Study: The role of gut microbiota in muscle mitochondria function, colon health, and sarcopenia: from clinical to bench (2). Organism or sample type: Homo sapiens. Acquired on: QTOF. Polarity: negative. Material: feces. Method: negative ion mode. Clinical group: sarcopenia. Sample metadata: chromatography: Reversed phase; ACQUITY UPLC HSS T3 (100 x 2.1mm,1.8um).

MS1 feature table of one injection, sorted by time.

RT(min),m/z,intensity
0.15,264.933,2.7e2
0.15,379.920,2.9e2
0.26,103.977,3.6e2
0.32,628.870,3.2e2
0.34,447.916,2.5e2
0.39,463.895,2.9e2
0.40,103.977,3.0e2
0.55,103.977,3.2e2
0.59,628.871,2.8e2
0.62,197.963,3.2e2
0.68,130.943,9.3e2
0.68,207.967,8.0e2
0.68,318.052,6.0e2
0.68,194.989,4.5e2
0.69,162.940,1.1e3
0.69,227.102,9.2e2
0.69,463.008,7.3e2
0.69,246.049,5.0e2
0.69,301.976,3.4e2
0.69,210.963,3.7e2
0.70,630.900,9.9e2
0.70,452.919,9.5e2
0.70,223.020,9.1e2
0.70,516.949,8.7e2
0.70,436.945,6.2e2
0.70,576.957,5.7e2
0.71,548.898,1.3e3
0.71,243.075,1.2e3
0.71,354.943,8.0e2
0.72,216.919,1.3e3
0.72,428.847,1.0e3
0.72,412.873,9.0e2
0.72,194.937,7.9e2
0.72,276.928,7.6e2
0.73,259.022,6.5e2
0.73,383.004,4.5e2
0.73,134.961,4.1e2
0.74,169.986,1.0e3
0.74,267.962,6.5e2
0.74,287.109,5.4e2
0.74,382.007,4.8e2
0.74,158.038,4.0e2
0.74,135.921,5.9e2
0.74,118.970,5.7e2
0.75,219.978,1.2e3
0.75,259.931,9.4e2
0.75,192.958,8.6e2
0.75,331.054,7.9e2
0.75,217.031,7.4e2
0.75,241.960,7.3e2
0.75,170.044,6.0e2
0.75,211.082,5.5e2
0.75,244.016,5.3e2
0.75,406.965,5.3e2
0.75,326.013,4.9e2
0.76,134.944,8.9e2
0.76,216.031,4.3e2
0.76,200.054,3.6e2
0.77,363.981,7.6e2
0.77,426.876,5.7e2
0.77,283.977,5.6e2
0.77,328.900,5.3e2
0.77,186.001,5.0e2
0.77,355.913,4.0e2
0.78,379.955,1.2e3
0.78,477.932,8.1e2
0.78,186.017,6.7e2
0.78,272.065,5.4e2
0.78,559.935,4.8e2
0.79,154.062,3.6e2
0.79,237.028,7.4e2
0.79,214.049,5.5e2
0.80,212.033,1.0e3
0.80,223.138,7.8e2
0.80,149.102,6.1e2
0.80,183.125,5.8e2
0.80,185.093,3.3e2
0.81,179.056,1.2e3
0.81,220.082,9.5e2
0.81,145.062,8.2e2
0.81,132.067,8.0e2
0.81,142.051,7.9e2
0.81,280.103,5.7e2
0.81,112.052,4.8e2
0.81,83.014,4.4e2
0.81,341.107,4.3e2
0.81,209.066,4.3e2
0.81,343.123,3.5e2
0.82,334.075,1.2e3
0.82,202.071,1.2e3
0.82,274.103,1.1e3
0.82,217.119,1.1e3
0.82,253.092,9.0e2
0.82,360.140,8.3e2
0.82,318.129,7.8e2
0.82,203.104,6.9e2
0.82,171.077,5.8e2
0.82,215.104,5.5e2
0.82,201.088,5.0e2
0.82,239.114,4.5e2
